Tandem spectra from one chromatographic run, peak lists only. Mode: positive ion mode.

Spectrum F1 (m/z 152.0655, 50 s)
                       MZ    relative abundance [%]
---------------------------------------------------
                  93.0297                       100
                 111.0404                        74
                 117.0865                        94
                 130.9780                        39
                 133.9615                        69
                 135.0589                        56
                 135.0950                        74
                 149.8426                        56

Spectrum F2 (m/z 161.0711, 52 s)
                       MZ    relative abundance [%]
---------------------------------------------------
                  90.9470                        55
                  97.9718                        45
                 100.0770                        53
                 101.0771                        33
                 102.0287                        52
                 115.9621                        27
                 125.9841                       100
                 127.0702                        45
                 131.9719                        41
                 141.0498                        26
                 141.9579                        38
                 144.0045                        41
                 144.0260                        64
                 150.9593                        41

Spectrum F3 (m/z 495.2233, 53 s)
                       MZ    relative abundance [%]
---------------------------------------------------
                 175.0699                        34
                 214.0833                        33
                 230.9713                        23
                 244.0849                        30
                 257.9810                        32
                 262.0968                       100
                 263.0891                        38
                 280.1081                        51
                 289.1761                        34
                 290.0890                        23
                 301.1518                        29
                 308.1043                        26
                 342.0533                        28
                 350.1115                        26
                 413.2044                        26
                 449.2115                        24
                 457.1990                        30
                 477.1257                        23

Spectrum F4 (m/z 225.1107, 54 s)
                       MZ    relative abundance [%]
---------------------------------------------------
                  99.1161                        68
                 111.1137                       100
                 113.9607                        98
                 115.9278                        55
                 131.0622                        92
                 141.9270                        57
                 153.0522                        65
                 163.0857                        55
                 165.0540                        77
                 167.0701                        90
                 181.0515                        97
                 214.0804                        60
                 216.1125                        57

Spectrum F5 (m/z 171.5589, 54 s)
                       MZ    relative abundance [%]
---------------------------------------------------
                  88.9511                        29
                 114.0519                        47
                 135.1167                        44
                 142.1687                        18
                 144.9842                        44
                 151.0475                        43
                 159.0542                        40
                 160.0503                       100
                 161.0864                        16
                 169.9759                        62

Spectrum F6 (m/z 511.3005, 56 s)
                       MZ    relative abundance [%]
---------------------------------------------------
                 132.0999                        63
                 172.0010                        60
                 175.0675                        71
                 206.0539                        46
                 206.1409                        46
                 229.1263                        44
                 230.0420                        59
                 239.1147                        52
                 266.0966                        44
                 306.1618                        50
                 308.1190                        53
                 318.1264                        41
                 335.1184                        43
                 349.0896                        46
                 450.2972                        41
                 465.1947                       100
                 486.0056                        50
                 507.5354                        47

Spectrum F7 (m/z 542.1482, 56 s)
                       MZ    relative abundance [%]
---------------------------------------------------
                 113.0627                        25
                 206.1355                       100
                 222.0355                        28
                 228.1254                        15
                 229.1203                        23
                 236.0231                        31
                 309.0549                        18
                 335.2348                        18
                 337.0499                        27
                 337.1046                        39
                 337.1594                        24
                 338.0970                        57
                 355.0314                         3
                 465.1911                        19
                 495.0334                        14
                 503.0892                        17
                 513.9464                        20
                 540.1724                        17

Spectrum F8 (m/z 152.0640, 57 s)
                       MZ    relative abundance [%]
---------------------------------------------------
                  89.0599                        74
                 108.9576                        69
                 117.0866                        41
                 117.9270                        54
                 125.0963                        42
                 134.0145                        58
                 135.1040                        63
                 135.9430                        62
                 147.0308                        59
                 149.8403                        23
                 152.0664                       100

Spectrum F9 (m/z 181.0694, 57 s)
                       MZ    relative abundance [%]
---------------------------------------------------
                  97.9676                        44
                  97.9912                        33
                 105.0324                        28
                 105.0650                        22
                 113.9628                        29
                 115.9814                        37
                 118.9460                        58
                 134.8858                        26
                 136.0831                        42
                 139.9635                        30
                 139.9824                        24
                 141.9599                        36
                 145.0908                        39
                 159.9691                       100
                 161.9733                        29
                 162.0112                        26
                 163.0807                        51
                 163.9425                        45

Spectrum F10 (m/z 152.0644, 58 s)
                       MZ    relative abundance [%]
---------------------------------------------------
                 133.0291                       100
                 140.9955                        33
                 141.0593                       100

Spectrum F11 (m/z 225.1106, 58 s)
                       MZ    relative abundance [%]
---------------------------------------------------
                 105.0323                        23
                 120.0804                        18
                 127.0919                        38
                 132.0381                        36
                 149.1378                        21
                 178.0443                        17
                 188.1310                        45
                 189.1282                        30
                 192.0688                        13
                 206.0338                        16
                 225.1093                       100

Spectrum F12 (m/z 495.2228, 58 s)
                       MZ    relative abundance [%]
---------------------------------------------------
                 169.0129                        50
                 203.0316                        40
                 206.0338                        44
                 214.0689                        76
                 228.1133                        47
                 244.0836                        65
                 258.1376                        44
                 262.0991                        55
                 263.0971                        41
                 290.1026                        43
                 292.0862                        44
                 319.1447                        53
                 342.0388                        44
                 393.1604                        40
                 437.1820                        49
                 449.2104                       100
                 450.2104                        42
                 465.1824                        55

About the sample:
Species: Homo sapiens
Instrument: maXis
Study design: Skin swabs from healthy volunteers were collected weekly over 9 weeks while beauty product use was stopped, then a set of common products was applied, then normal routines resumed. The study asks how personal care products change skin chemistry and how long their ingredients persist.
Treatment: personal products resumed
Clinical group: healthy
Time: week 9
Material: skin swab, Face
Method: C18 positive ESI, maXis Q-TOF
Study: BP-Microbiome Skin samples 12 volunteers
